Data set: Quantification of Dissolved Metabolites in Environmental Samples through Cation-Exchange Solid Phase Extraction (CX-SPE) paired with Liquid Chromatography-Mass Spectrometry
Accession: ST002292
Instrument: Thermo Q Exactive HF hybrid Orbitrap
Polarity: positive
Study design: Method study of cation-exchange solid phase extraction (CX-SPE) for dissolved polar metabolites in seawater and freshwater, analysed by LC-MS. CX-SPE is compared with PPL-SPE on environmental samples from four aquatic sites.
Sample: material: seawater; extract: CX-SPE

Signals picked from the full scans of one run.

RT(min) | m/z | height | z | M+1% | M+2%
8.53 | 172.108 | 7.2e4 | - | - | -
8.53 | 167.129 | 6.9e4 | - | - | -
8.53 | 189.114 | 6.6e4 | - | - | -
8.53 | 188.093 | 6.5e4 | - | - | -
8.53 | 180.113 | 6.4e4 | - | - | -
8.53 | 89.035 | 6.1e4 | - | - | -
8.53 | 123.056 | 6.1e4 | - | - | -
8.53 | 162.103 | 5.8e4 | - | - | -
8.53 | 160.108 | 5.7e4 | - | - | -
8.53 | 153.102 | 5.0e4 | - | - | -
8.53 | 137.071 | 4.7e4 | - | - | -
8.53 | 155.082 | 4.5e4 | - | - | -
8.53 | 159.113 | 4.5e4 | - | - | -
8.53 | 187.119 | 4.0e4 | - | - | -
8.53 | 171.160 | 4.0e4 | - | - | -
8.53 | 169.097 | 3.8e4 | - | - | -
8.53 | 243.135 | 3.7e4 | - | - | -
8.53 | 245.114 | 3.7e4 | - | - | -
8.53 | 127.062 | 3.5e4 | - | - | -
8.53 | 239.149 | 3.4e4 | - | - | -
8.53 | 132.077 | 3.4e4 | - | - | -
8.53 | 180.109 | 2.8e4 | - | - | -
8.53 | 194.129 | 2.8e4 | - | - | -
8.53 | 176.140 | 2.5e4 | - | - | -
8.55 | 100.040 | 4.1e4 | - | - | -
8.55 | 173.092 | 2.4e4 | - | - | -
8.55 | 158.118 | 2.3e4 | - | - | -
8.55 | 200.103 | 2.3e4 | - | - | -
8.55 | 217.108 | 2.1e4 | - | - | -
8.55 | 68.050 | 2.0e4 | - | - | -
8.56 | 197.027 | 4.6e4 | - | - | -
8.56 | 141.114 | 4.5e4 | - | - | -
8.56 | 284.161 | 2.4e4 | - | - | -
8.58 | 157.134 | 2.3e4 | - | - | -
8.61 | 168.066 | 3.1e4 | - | - | -
8.61 | 340.619 | 2.8e4 | - | - | -
8.63 | 162.113 | 7.8e4 | - | - | -
8.63 | 106.053 | 5.1e4 | - | - | -
8.63 | 475.143 | 4.1e4 | - | - | -
8.63 | 353.207 | 2.6e4 | - | - | -
